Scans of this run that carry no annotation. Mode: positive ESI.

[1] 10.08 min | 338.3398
data = {86.0584: 13, 86.0953: 9, 93.0758: 12, 95.0898: 12, 97.1034: 11, 114.0902: 10, 114.1275: 11, 121.1012: 19, 125.0619: 9, 128.1033: 28, 135.1158: 11, 136.1171: 9, 139.1087: 9, 142.1234: 12, 144.1369: 12, 149.1295: 12, 151.1498: 10, 156.1377: 10, 156.1824: 13, 162.0622: 10, 165.0924: 11, 165.1307: 20, 172.1697: 11, 175.1112: 11, 183.1180: 10, 195.1833: 12, 198.1857: 9, 199.1117: 9, 201.0643: 13, 205.1903: 16, 206.1097: 10, 273.9710: 10, 284.2935: 10, 308.1459: 11, 321.1915: 11, 338.3407: 100}

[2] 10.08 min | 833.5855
data = {99.0797: 24, 115.0784: 21, 117.0906: 100, 118.0917: 29, 157.1017: 29, 159.1372: 23, 166.1258: 28, 175.1331: 97, 176.1355: 22, 177.1148: 23, 186.1220: 24, 187.1260: 22, 215.1475: 30, 233.1720: 78, 291.2149: 28, 295.1946: 22, 313.1961: 40, 314.2022: 22, 387.2386: 22, 389.2490: 61, 390.2520: 36, 429.2757: 20, 447.2894: 72, 448.2928: 34, 505.3298: 40, 561.3578: 25, 563.3752: 89, 564.3774: 21, 621.4139: 50, 678.4536: 28, 679.4566: 65, 680.4573: 24, 737.4968: 69, 738.4962: 27, 795.5450: 26, 796.5386: 22}

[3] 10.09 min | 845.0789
data = {87.0459: 5, 100.0856: 5, 101.0984: 3, 117.0915: 9, 146.9071: 3, 157.1002: 3, 175.1306: 11, 177.1106: 4, 181.9509: 3, 186.1250: 7, 197.1136: 5, 216.1514: 4, 235.1617: 3, 255.1486: 4, 264.1735: 3, 296.1126: 3, 296.1741: 3, 302.2012: 5, 310.9121: 3, 331.2071: 7, 337.1885: 4, 371.2369: 4, 389.2436: 6, 447.2910: 8, 448.2924: 4, 476.3399: 3, 505.3329: 5, 563.3783: 7, 621.4235: 4, 679.4607: 10, 680.4680: 4, 738.4912: 5, 795.5482: 3, 796.5695: 3, 843.5670: 8, 845.0754: 100}

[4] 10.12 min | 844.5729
data = {99.0790: 4, 115.0784: 3, 116.0883: 2, 117.0903: 4, 157.1004: 2, 157.1219: 4, 175.1299: 4, 177.1159: 3, 186.1248: 4, 194.1129: 2, 213.9768: 2, 255.1498: 2, 291.2179: 3, 313.0889: 2, 331.2035: 3, 351.2496: 3, 360.2397: 2, 389.2520: 3, 394.3466: 2, 429.2753: 3, 447.2943: 9, 448.3010: 3, 449.2882: 3, 505.3282: 7, 561.3512: 2, 563.3714: 3, 621.4135: 6, 679.4614: 7, 680.4682: 5, 737.4990: 4, 738.4955: 3, 795.5391: 4, 796.5378: 4, 837.0293: 2, 842.5534: 3, 844.5755: 100}

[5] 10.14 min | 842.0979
data = {99.0808: 21, 115.0744: 19, 117.0907: 100, 157.1012: 50, 157.1243: 16, 175.1329: 51, 177.1187: 18, 186.1220: 61, 215.1474: 22, 233.1733: 50, 251.1930: 17, 273.9317: 13, 291.2148: 15, 318.1707: 15, 387.2267: 17, 389.2480: 31, 405.2244: 15, 443.2744: 17, 445.2656: 18, 447.2914: 42, 448.2968: 35, 504.3147: 16, 505.3369: 25, 545.3635: 19, 561.3549: 15, 563.3752: 47, 563.4935: 15, 564.3755: 30, 565.3755: 15, 619.3915: 20, 621.4199: 18, 622.4211: 18, 679.4530: 48, 737.4958: 34, 795.5356: 26, 796.5426: 21}

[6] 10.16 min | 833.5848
data = {99.0809: 35, 115.0744: 30, 117.0910: 82, 157.1023: 36, 157.1211: 46, 175.1321: 80, 176.1320: 16, 186.1226: 26, 206.1376: 17, 215.1422: 17, 233.1753: 65, 251.1844: 18, 313.1957: 28, 331.2108: 39, 372.2419: 17, 389.2469: 100, 390.2536: 16, 445.2782: 27, 447.2903: 96, 448.2988: 32, 503.3178: 30, 505.3314: 87, 506.3310: 21, 561.3644: 21, 563.3710: 60, 564.3824: 23, 603.3992: 23, 619.3928: 20, 621.4167: 55, 622.4176: 24, 677.4363: 21, 679.4576: 72, 680.4601: 32, 737.4989: 53, 738.4986: 21, 795.5344: 24}

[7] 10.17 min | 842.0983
data = {97.0330: 25, 99.0800: 43, 108.0844: 37, 117.0904: 100, 157.1019: 45, 157.1234: 80, 175.1320: 40, 186.1243: 49, 215.1423: 31, 233.1802: 60, 273.1779: 25, 293.2003: 28, 331.2048: 26, 353.8064: 27, 367.2755: 41, 389.2480: 44, 389.2956: 25, 390.2503: 28, 447.2927: 73, 448.2916: 29, 485.8187: 26, 487.3300: 42, 503.3143: 27, 505.3306: 57, 506.3330: 43, 561.3577: 28, 563.3749: 51, 564.3818: 38, 621.4166: 43, 622.4158: 26, 679.4620: 78, 681.4622: 28, 682.4633: 25, 737.4959: 51, 795.5394: 60, 796.5489: 33}

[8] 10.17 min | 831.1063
data = {99.0806: 35, 108.0854: 24, 115.0734: 60, 115.0997: 22, 117.0900: 90, 157.1029: 49, 157.1193: 32, 175.1332: 94, 176.1401: 21, 186.1225: 59, 215.1456: 28, 233.1736: 48, 255.1574: 29, 313.1992: 42, 314.1982: 21, 331.2056: 61, 389.2480: 92, 445.2760: 25, 447.2934: 100, 448.2988: 27, 503.3199: 21, 504.3159: 21, 505.3298: 69, 506.3381: 41, 563.3737: 82, 564.3778: 26, 603.4002: 25, 619.3992: 25, 621.4152: 57, 622.4191: 51, 677.4490: 21, 679.4526: 58, 680.4559: 22, 737.4987: 42, 795.5388: 31, 829.5728: 35}

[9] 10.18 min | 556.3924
data = {79.0649: 61, 87.0470: 72, 88.0484: 51, 96.0915: 48, 101.0984: 43, 108.0827: 57, 117.0671: 38, 117.0924: 100, 129.0749: 42, 152.0567: 36, 157.1305: 51, 167.0830: 44, 190.9007: 39, 192.1407: 45, 233.1666: 36, 234.1723: 36, 242.2497: 42, 263.1441: 78, 268.2992: 36, 269.0323: 49, 271.1818: 38, 279.1611: 35, 299.1064: 38, 301.1347: 40, 308.1566: 41, 326.2050: 59, 328.1903: 39, 373.7385: 38, 387.2308: 44, 389.2438: 50, 390.2425: 37, 391.2523: 36, 447.2902: 47, 505.3257: 46, 514.4209: 39, 553.4134: 38}

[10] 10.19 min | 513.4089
data = {81.9433: 4, 133.0847: 4, 139.1111: 5, 184.8869: 4, 186.0076: 4, 190.9001: 6, 212.1578: 4, 231.1011: 4, 232.1747: 4, 235.1082: 4, 247.0969: 4, 252.2257: 4, 256.2635: 12, 257.2653: 10, 271.2374: 4, 283.1205: 4, 283.2627: 11, 287.1752: 4, 315.1889: 4, 321.2468: 4, 322.1043: 4, 327.2299: 4, 330.9580: 4, 332.1488: 5, 335.0642: 4, 348.1832: 4, 353.1636: 5, 396.2715: 4, 444.5226: 4, 455.3584: 5, 469.3269: 9, 472.3102: 4, 473.3519: 4, 474.2605: 4, 511.3058: 6, 513.4062: 100}

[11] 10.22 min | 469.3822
data = {84.0438: 4, 95.0848: 8, 101.0285: 6, 101.0604: 6, 119.0800: 5, 136.8324: 5, 152.1057: 5, 159.0122: 4, 159.1225: 6, 177.0869: 5, 185.1059: 6, 190.9055: 4, 196.0703: 5, 209.1286: 5, 233.1877: 5, 261.2579: 6, 265.2538: 5, 273.1427: 5, 277.1156: 4, 303.1697: 6, 311.2383: 5, 327.2236: 6, 329.1669: 8, 330.1815: 4, 332.1633: 5, 386.2027: 5, 396.1963: 6, 409.4006: 5, 421.2941: 7, 421.3512: 5, 422.4290: 10, 426.3754: 7, 426.3874: 5, 466.5157: 5, 467.3958: 4, 469.3845: 100}

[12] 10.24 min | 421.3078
data = {83.0827: 2, 99.0820: 2, 149.0253: 2, 150.1070: 2, 153.0240: 2, 156.9807: 2, 170.9956: 2, 173.0081: 3, 187.0229: 2, 190.8974: 2, 197.0848: 2, 208.1754: 2, 233.1150: 2, 247.2063: 2, 254.1270: 2, 255.0781: 2, 287.2325: 1, 293.0696: 1, 309.1826: 13, 310.1815: 3, 349.2114: 2, 350.2151: 2, 357.2696: 2, 363.1547: 2, 365.0094: 2, 365.1689: 2, 365.2442: 30, 366.2480: 10, 367.2457: 2, 369.3515: 2, 379.1570: 2, 406.2867: 2, 409.7547: 2, 419.2751: 2, 419.3422: 3, 421.3075: 100}

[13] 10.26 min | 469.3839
data = {120.0778: 5, 121.0643: 5, 145.1015: 5, 151.1487: 6, 154.9974: 5, 155.0666: 6, 162.9770: 7, 163.1496: 6, 165.0925: 5, 173.1284: 8, 177.9875: 5, 181.1331: 6, 183.1747: 8, 184.9825: 7, 193.1947: 5, 203.0253: 6, 210.0812: 8, 249.1886: 8, 265.1535: 6, 273.0311: 5, 293.2024: 5, 299.1133: 5, 301.1425: 6, 327.2188: 5, 328.2336: 6, 335.7559: 8, 343.1609: 6, 362.1894: 5, 363.1850: 5, 365.0967: 5, 395.3700: 6, 404.8366: 7, 425.1257: 5, 429.3673: 6, 432.0761: 8, 469.3826: 100}

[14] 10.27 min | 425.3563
data = {69.0484: 5, 95.0868: 8, 111.0388: 6, 121.0272: 6, 126.9676: 7, 127.0774: 8, 140.1047: 5, 141.0214: 6, 142.0003: 7, 149.1030: 6, 159.0128: 5, 159.1302: 8, 172.1125: 7, 175.1429: 5, 178.9993: 6, 180.9916: 7, 183.1720: 5, 187.1480: 5, 197.0374: 5, 203.1132: 6, 209.1115: 6, 212.1637: 5, 217.1523: 6, 221.1270: 6, 231.0982: 6, 244.0258: 7, 288.1766: 5, 296.2190: 6, 304.1674: 8, 326.2560: 5, 333.0335: 7, 391.1956: 5, 409.2639: 8, 422.3231: 8, 423.2233: 5, 425.3568: 100}

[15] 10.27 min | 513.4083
data = {50.0084: 7, 137.1302: 5, 168.9200: 5, 195.0864: 5, 217.1582: 5, 218.1934: 4, 243.9016: 6, 247.1658: 6, 256.2603: 13, 257.0789: 5, 262.8283: 7, 263.1151: 5, 265.2539: 5, 272.2599: 5, 275.1340: 5, 282.1248: 5, 283.2042: 5, 283.2599: 16, 285.2686: 7, 286.1118: 5, 295.1013: 5, 315.1573: 5, 329.2355: 5, 331.2258: 5, 343.1831: 6, 347.0493: 5, 347.0937: 5, 349.2760: 6, 356.1547: 5, 409.1756: 5, 441.1221: 5, 441.2353: 5, 467.3126: 5, 470.3253: 6, 511.3667: 7, 513.4104: 100}

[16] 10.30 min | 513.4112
data = {95.0868: 5, 102.0882: 4, 111.1197: 5, 118.0736: 4, 151.1464: 3, 171.1387: 4, 186.0673: 4, 190.9011: 5, 192.0802: 3, 203.1500: 4, 212.1521: 4, 215.2497: 3, 228.2395: 3, 246.2419: 4, 256.0569: 4, 256.2623: 14, 257.2667: 4, 258.2819: 4, 270.2401: 3, 283.2590: 7, 284.2646: 4, 299.2119: 4, 308.1079: 4, 315.2032: 4, 319.8076: 4, 323.2078: 4, 343.1574: 4, 343.2188: 3, 345.1449: 4, 386.2889: 4, 396.8062: 4, 417.3259: 3, 469.1967: 4, 469.3373: 5, 511.4904: 4, 513.4106: 100}

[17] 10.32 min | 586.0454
data = {127.9933: 21, 136.0639: 9, 163.0786: 11, 193.1423: 9, 210.1822: 9, 211.0851: 9, 227.1267: 9, 265.9634: 9, 271.2114: 11, 274.9262: 14, 331.2114: 14, 351.9584: 11, 378.9985: 9, 389.2478: 13, 392.0317: 11, 393.9719: 14, 394.9631: 11, 409.7670: 15, 410.2881: 11, 411.9778: 13, 412.0121: 12, 413.9734: 15, 414.9619: 13, 433.9708: 10, 447.2884: 11, 455.9843: 21, 473.1489: 12, 475.9855: 46, 495.9863: 11, 525.3572: 9, 538.0056: 14, 558.0134: 100, 559.0136: 35, 563.3555: 10, 584.3456: 14, 586.0435: 61}

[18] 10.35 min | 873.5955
data = {92.0147: 3, 117.0931: 5, 118.0974: 3, 157.1023: 5, 159.1352: 3, 175.1310: 3, 186.1222: 3, 206.1356: 4, 215.1432: 4, 229.1503: 3, 233.1787: 4, 244.1622: 3, 255.1481: 3, 273.1930: 3, 302.2066: 4, 313.1927: 4, 322.2354: 3, 367.2079: 3, 371.2420: 3, 389.2460: 5, 447.2931: 9, 448.3014: 5, 473.1565: 3, 505.3315: 8, 563.3751: 11, 564.3754: 6, 621.4135: 7, 679.4562: 7, 737.4950: 7, 738.4984: 5, 796.5363: 9, 832.7115: 3, 853.5840: 4, 854.5769: 3, 866.6108: 3, 873.5980: 100}

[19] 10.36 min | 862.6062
data = {99.0800: 27, 115.0752: 44, 117.0906: 100, 157.0998: 17, 157.1210: 26, 175.1317: 89, 177.1153: 17, 186.1231: 49, 206.1393: 23, 233.1740: 54, 244.1666: 17, 273.2031: 17, 291.2121: 37, 331.2055: 21, 371.2347: 19, 389.2499: 63, 390.2463: 32, 447.2912: 64, 448.2955: 39, 503.3162: 27, 505.3301: 57, 506.3397: 17, 545.3777: 17, 561.3529: 17, 563.3754: 77, 621.4146: 54, 622.4160: 23, 677.4437: 17, 679.4556: 41, 680.4563: 20, 735.4753: 18, 737.4962: 57, 738.4980: 19, 795.5353: 53, 796.5371: 18, 853.5807: 29}

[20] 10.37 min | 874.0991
data = {108.0866: 2, 115.0749: 4, 117.0913: 3, 157.1105: 3, 175.1318: 6, 186.1230: 4, 235.1583: 2, 284.8089: 2, 313.1977: 3, 329.1939: 2, 331.2034: 3, 389.2466: 5, 390.2531: 2, 447.2895: 7, 448.2971: 3, 487.3186: 2, 501.2877: 2, 505.3342: 6, 506.3382: 2, 545.3513: 2, 563.3720: 5, 564.3757: 3, 621.4149: 5, 622.4106: 2, 679.4626: 5, 681.4633: 2, 737.4919: 5, 738.5012: 2, 793.5278: 2, 795.5369: 4, 796.5515: 3, 797.5350: 2, 797.5721: 2, 853.5790: 4, 872.5887: 10, 874.1005: 100}

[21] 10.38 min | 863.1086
data = {97.0644: 21, 99.0816: 26, 115.0743: 40, 117.0900: 95, 157.1013: 63, 157.1228: 31, 175.1325: 100, 186.1225: 57, 190.9019: 23, 195.1440: 21, 206.1380: 29, 215.1410: 21, 215.1600: 32, 233.1730: 63, 291.2175: 24, 313.1937: 51, 331.2079: 44, 371.2375: 32, 389.2475: 90, 390.2528: 43, 429.2746: 34, 445.2732: 21, 447.2893: 84, 505.3309: 94, 506.3373: 46, 561.3607: 26, 563.3738: 93, 564.3751: 32, 619.3959: 41, 621.4117: 46, 622.4232: 29, 679.4542: 39, 737.4981: 66, 795.5444: 56, 796.5425: 20, 853.5727: 43}

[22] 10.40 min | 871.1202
data = {99.0781: 27, 117.0915: 43, 157.1050: 45, 157.1203: 32, 175.1315: 83, 186.1241: 56, 206.1392: 36, 215.1409: 25, 233.1747: 69, 234.1739: 19, 244.1657: 25, 273.1851: 26, 313.1931: 22, 331.2046: 41, 360.2479: 24, 371.2335: 27, 372.2388: 19, 387.2400: 31, 389.2485: 100, 407.3008: 19, 429.2819: 20, 447.2914: 67, 448.2966: 28, 505.3314: 51, 506.3391: 30, 563.3707: 75, 564.3794: 21, 621.4138: 72, 622.4200: 20, 679.4573: 56, 680.4541: 20, 681.4692: 20, 737.4963: 69, 738.5016: 49, 795.5381: 30, 853.5786: 44}

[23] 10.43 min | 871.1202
data = {99.0809: 24, 108.0836: 29, 115.0735: 28, 117.0917: 67, 157.1025: 36, 157.1241: 26, 175.1345: 73, 186.1238: 72, 215.1499: 35, 233.1758: 31, 244.1670: 42, 255.1577: 30, 273.1891: 41, 331.2072: 38, 371.2385: 21, 389.2491: 31, 390.2477: 41, 447.2919: 100, 487.3212: 32, 505.3283: 79, 505.3900: 20, 506.3336: 47, 545.3652: 37, 563.3746: 54, 619.4050: 30, 621.4150: 77, 622.4188: 39, 679.4557: 59, 680.4631: 37, 703.4404: 19, 737.5015: 28, 738.5017: 53, 795.5416: 29, 796.5464: 33, 853.5832: 32, 855.5772: 26}

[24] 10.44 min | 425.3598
data = {54.0174: 9, 84.0421: 10, 89.0586: 9, 91.0543: 7, 109.0974: 7, 116.9833: 15, 123.0408: 9, 127.0976: 8, 134.9903: 7, 140.0001: 7, 140.9979: 8, 151.0072: 9, 165.0876: 9, 167.0806: 8, 172.9869: 9, 177.0131: 11, 182.0655: 9, 189.0114: 7, 193.0513: 7, 198.0238: 8, 199.0252: 9, 214.2477: 7, 241.0881: 10, 242.1634: 8, 257.0928: 8, 269.1858: 9, 311.1300: 8, 315.1328: 9, 322.1582: 8, 337.1307: 7, 342.2119: 9, 343.1873: 8, 396.2324: 8, 423.2061: 15, 423.3105: 11, 425.3580: 100}

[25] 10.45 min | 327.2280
data = {65.9394: 8, 83.0864: 7, 97.0997: 9, 98.9872: 7, 115.9621: 9, 125.0755: 10, 125.0933: 9, 135.1185: 13, 148.9599: 7, 149.0206: 7, 171.9406: 7, 192.8785: 9, 201.8942: 8, 203.8818: 7, 210.8853: 10, 212.0973: 7, 215.8909: 10, 217.8854: 7, 220.8700: 11, 222.8788: 7, 228.8930: 12, 230.8633: 7, 230.8899: 11, 233.8994: 8, 235.8976: 11, 243.8800: 9, 251.9041: 8, 261.8991: 7, 280.2152: 8, 284.2970: 8, 285.2318: 8, 285.3158: 9, 286.2499: 7, 295.1835: 7, 325.2122: 20, 327.2280: 100}

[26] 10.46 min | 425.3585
data = {105.0660: 9, 118.9978: 9, 124.0483: 12, 126.9655: 12, 130.9997: 11, 132.9977: 11, 133.0665: 10, 153.0252: 14, 165.0263: 9, 167.0434: 12, 169.0286: 11, 173.0097: 10, 174.9918: 19, 182.9678: 11, 184.0452: 9, 189.0088: 10, 195.0754: 16, 203.0266: 11, 211.1459: 10, 225.0795: 10, 245.0704: 10, 260.1253: 10, 271.1189: 12, 278.2157: 10, 326.8238: 12, 333.3458: 10, 338.2229: 10, 339.2546: 12, 356.2065: 11, 361.2030: 10, 362.2060: 11, 368.3936: 11, 377.2712: 11, 381.1408: 10, 383.2246: 10, 425.3568: 100}

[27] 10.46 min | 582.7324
data = {87.0452: 12, 99.0801: 9, 117.0907: 14, 157.1207: 9, 175.1273: 9, 186.1244: 21, 190.9037: 16, 208.9680: 11, 214.0965: 10, 247.9040: 10, 281.2876: 9, 285.1949: 10, 287.9474: 12, 288.9906: 9, 298.3166: 9, 328.2267: 9, 371.2491: 10, 380.2379: 9, 390.2531: 9, 393.9783: 13, 408.2614: 12, 409.2728: 15, 409.7592: 9, 413.1420: 9, 429.2839: 9, 438.2878: 12, 447.2911: 10, 455.9876: 10, 467.3039: 10, 475.9874: 11, 495.8288: 10, 522.2686: 10, 558.0132: 100, 563.3852: 10, 579.3499: 13, 580.3496: 16}

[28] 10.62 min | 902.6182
data = {87.0473: 3, 99.0826: 2, 115.0735: 4, 117.0900: 5, 123.1203: 2, 157.1073: 4, 157.1215: 5, 175.1303: 6, 186.1237: 6, 215.1465: 6, 233.1759: 3, 244.1665: 2, 387.2249: 3, 389.2458: 7, 390.2565: 5, 409.7112: 2, 418.8058: 2, 447.2916: 5, 503.3164: 3, 505.3304: 5, 563.3729: 10, 621.4146: 5, 661.4512: 3, 677.4360: 5, 679.4636: 4, 680.4802: 5, 681.4691: 3, 737.5020: 6, 738.5117: 4, 795.5413: 3, 796.5469: 3, 797.5655: 3, 853.5839: 5, 854.5907: 2, 900.6646: 3, 902.6202: 100}

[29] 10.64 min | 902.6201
data = {108.0888: 2, 115.0752: 6, 117.0915: 6, 157.1044: 9, 175.1325: 6, 186.1257: 10, 190.9005: 2, 215.1412: 3, 216.1667: 2, 233.1743: 2, 234.1819: 2, 235.1604: 3, 255.1613: 2, 302.2037: 3, 331.2123: 4, 371.2387: 3, 389.2486: 8, 390.2493: 3, 429.2867: 2, 447.2870: 9, 448.2985: 2, 487.3276: 2, 505.3312: 5, 506.3411: 3, 563.3710: 7, 564.3710: 4, 621.4157: 6, 622.4162: 3, 679.4562: 6, 737.4941: 5, 738.5030: 3, 795.5385: 5, 796.5501: 4, 853.5864: 2, 900.6469: 4, 902.6191: 100}

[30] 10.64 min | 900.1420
data = {99.0792: 30, 115.0762: 21, 117.0916: 46, 157.1080: 41, 157.1236: 32, 175.1315: 43, 185.1189: 21, 186.1232: 76, 215.1455: 39, 233.1750: 38, 244.1668: 24, 389.2534: 29, 429.2800: 19, 445.2653: 28, 447.2908: 53, 448.2888: 20, 505.3265: 60, 506.3384: 26, 507.3379: 18, 563.3719: 53, 564.3789: 19, 564.4425: 27, 619.4018: 26, 621.4161: 100, 622.4236: 21, 623.4165: 23, 679.4554: 73, 680.4600: 20, 737.5008: 70, 738.5027: 23, 739.4960: 23, 795.5425: 40, 796.5368: 23, 853.5830: 50, 854.5903: 20, 900.1436: 31}

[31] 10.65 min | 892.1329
data = {101.0947: 26, 115.0741: 30, 116.0791: 19, 117.0904: 100, 157.1214: 38, 175.1313: 72, 186.1268: 25, 215.1582: 33, 233.1740: 86, 234.1782: 19, 235.1609: 22, 291.2164: 27, 313.2046: 18, 331.2130: 18, 349.2589: 20, 371.2441: 19, 387.2338: 29, 389.2479: 49, 390.2536: 20, 447.2930: 76, 448.2979: 33, 487.3164: 34, 503.3172: 24, 505.3314: 88, 563.3727: 26, 564.3679: 22, 621.4173: 68, 622.4255: 18, 677.4385: 21, 679.4533: 30, 735.4894: 19, 737.5018: 38, 738.5062: 25, 795.5440: 29, 796.5501: 23, 853.5845: 51}

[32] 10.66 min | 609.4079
data = {108.0908: 15, 175.0696: 10, 186.1234: 17, 189.0075: 9, 215.1304: 11, 231.0986: 11, 237.0255: 9, 271.1431: 10, 293.1791: 9, 313.1969: 13, 335.2105: 10, 336.2084: 10, 380.2328: 11, 380.7580: 11, 387.2395: 11, 389.2540: 13, 390.2533: 11, 409.2681: 10, 409.7809: 10, 429.2849: 12, 438.7880: 20, 467.3221: 16, 505.3424: 15, 525.3373: 12, 555.3708: 15, 563.3813: 14, 607.4316: 10, 609.4099: 100}

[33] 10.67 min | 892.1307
data = {87.0439: 39, 99.0793: 29, 108.0856: 33, 115.0769: 29, 117.0911: 59, 118.0943: 32, 157.1047: 61, 157.1214: 38, 175.1341: 100, 185.1226: 43, 186.1237: 78, 215.1463: 42, 233.1736: 81, 235.1590: 28, 255.1540: 35, 313.1994: 35, 331.2079: 29, 332.2115: 29, 389.2520: 71, 411.2659: 29, 429.2913: 24, 447.2905: 52, 448.3003: 27, 505.3321: 99, 563.3712: 59, 564.3760: 58, 621.4162: 51, 622.4235: 32, 678.4489: 24, 679.4565: 72, 680.4600: 33, 737.5045: 64, 738.5005: 36, 795.5428: 34, 796.5359: 50, 853.5769: 26}

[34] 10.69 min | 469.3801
data = {101.0647: 8, 130.9973: 5, 131.0883: 7, 143.0043: 7, 159.0668: 6, 165.0214: 6, 170.9904: 10, 180.9944: 6, 186.9798: 6, 197.0183: 7, 199.0210: 10, 201.0210: 5, 203.0236: 7, 205.1327: 8, 213.0335: 6, 215.1331: 5, 217.0297: 5, 226.1127: 6, 233.1367: 7, 245.0831: 7, 249.0322: 6, 277.0237: 5, 287.1745: 8, 288.1755: 6, 293.1859: 5, 301.1491: 5, 314.0156: 6, 339.1843: 6, 341.2605: 5, 384.2140: 6, 422.4341: 5, 426.3365: 5, 466.5365: 8, 467.1545: 6, 467.4049: 17, 469.3838: 100}

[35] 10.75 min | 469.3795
data = {85.0768: 4, 136.9630: 3, 145.0152: 4, 151.1466: 3, 153.0047: 4, 155.0102: 3, 159.0051: 3, 170.9934: 3, 172.9824: 3, 181.0319: 3, 185.0059: 6, 187.1402: 3, 189.0082: 6, 195.1090: 3, 198.0184: 3, 201.0875: 4, 215.0197: 3, 217.0356: 4, 220.9389: 3, 242.0802: 3, 246.9725: 4, 255.0520: 4, 287.1721: 16, 307.1184: 3, 335.1502: 6, 339.1782: 6, 340.1819: 4, 341.1835: 4, 351.2023: 4, 357.1877: 5, 375.2661: 3, 428.4118: 3, 466.5216: 4, 467.3952: 3, 467.5315: 4, 469.3831: 100}

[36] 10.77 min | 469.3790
data = {104.9725: 10, 157.0138: 5, 170.9963: 6, 172.9824: 5, 174.9891: 9, 176.9790: 5, 177.1615: 6, 179.9877: 5, 181.0239: 5, 183.0245: 6, 189.0051: 5, 190.8979: 5, 195.0685: 5, 201.0226: 8, 209.0726: 5, 211.1550: 5, 215.0344: 5, 225.0428: 6, 239.1142: 5, 241.0453: 5, 251.0597: 5, 251.1290: 5, 270.0773: 5, 274.8314: 5, 283.9848: 5, 286.2941: 5, 287.1742: 29, 288.1720: 8, 292.0844: 6, 301.9190: 5, 341.1758: 13, 402.4495: 5, 411.1250: 5, 450.3387: 5, 467.3997: 8, 469.3824: 100}

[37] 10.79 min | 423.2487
data = {116.9724: 55, 116.9858: 51, 120.0476: 32, 126.9779: 40, 146.9855: 45, 153.0190: 44, 158.9939: 82, 167.0389: 54, 169.0328: 53, 170.9943: 33, 172.9928: 46, 173.0120: 94, 174.9963: 60, 177.0042: 43, 179.0034: 48, 184.9892: 42, 185.0101: 61, 187.0065: 70, 187.0342: 34, 189.0081: 41, 195.0689: 42, 197.0161: 31, 198.0604: 50, 199.0240: 100, 205.0161: 38, 213.0414: 42, 221.0469: 37, 243.0895: 36, 266.0515: 32, 315.1615: 31, 321.1473: 58, 343.1986: 34, 352.6791: 33, 359.2019: 58, 365.1242: 34, 421.2245: 47}

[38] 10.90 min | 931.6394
data = {99.0827: 17, 115.0716: 6, 117.0922: 4, 173.1133: 6, 175.1315: 7, 177.1166: 4, 186.1242: 4, 197.1106: 6, 197.1357: 4, 233.1767: 4, 244.1646: 9, 287.0953: 4, 331.2149: 6, 367.2799: 4, 368.3181: 4, 389.2506: 6, 390.2503: 4, 447.2838: 7, 448.2929: 4, 449.3103: 4, 504.3510: 4, 505.3347: 4, 506.3344: 7, 551.2382: 4, 563.3723: 6, 564.3910: 6, 615.2918: 4, 621.4224: 8, 678.4404: 5, 680.4677: 11, 737.4943: 6, 795.5450: 4, 796.5455: 4, 853.5901: 4, 902.5948: 4, 931.6396: 100}

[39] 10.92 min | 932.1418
data = {99.0783: 3, 157.0985: 3, 157.1225: 4, 159.1356: 4, 160.1276: 3, 175.1327: 5, 177.1219: 7, 206.1362: 3, 234.1882: 3, 244.1633: 3, 245.1082: 3, 255.0470: 3, 293.7140: 3, 302.2164: 3, 313.2043: 4, 313.2343: 3, 331.2050: 5, 389.2489: 4, 410.1463: 3, 429.2868: 4, 447.2878: 7, 505.3326: 4, 563.3787: 6, 564.3781: 5, 619.4156: 4, 621.4177: 15, 679.4709: 4, 735.4897: 5, 737.4951: 5, 738.5048: 7, 796.5756: 4, 853.5880: 3, 854.6011: 3, 911.6093: 4, 930.6331: 16, 932.1413: 100}

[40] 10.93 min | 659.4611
data = {147.0763: 2, 165.0938: 2, 166.0803: 2, 168.0406: 2, 169.1013: 2, 188.0388: 2, 211.1482: 3, 217.1119: 2, 231.1078: 2, 231.2106: 2, 249.7324: 2, 251.7784: 2, 267.1357: 2, 276.1248: 2, 281.9153: 2, 289.0587: 2, 303.0253: 2, 330.2435: 2, 406.3269: 2, 407.3474: 2, 419.2586: 5, 420.2535: 4, 421.3525: 2, 430.3191: 2, 439.2008: 2, 442.9454: 2, 447.3279: 3, 448.9901: 2, 491.2795: 2, 491.9512: 2, 492.2747: 2, 559.4636: 2, 562.4814: 2, 575.2199: 2, 627.3712: 2, 659.4610: 100}

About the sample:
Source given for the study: environmental samples
Acquired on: maXis
Study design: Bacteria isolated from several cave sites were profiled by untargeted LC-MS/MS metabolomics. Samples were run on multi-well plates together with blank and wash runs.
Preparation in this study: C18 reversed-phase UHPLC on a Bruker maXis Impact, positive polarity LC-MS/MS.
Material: bacterial isolate
Setting: cave
Study: Cave Bacteria Metabolic Profiling
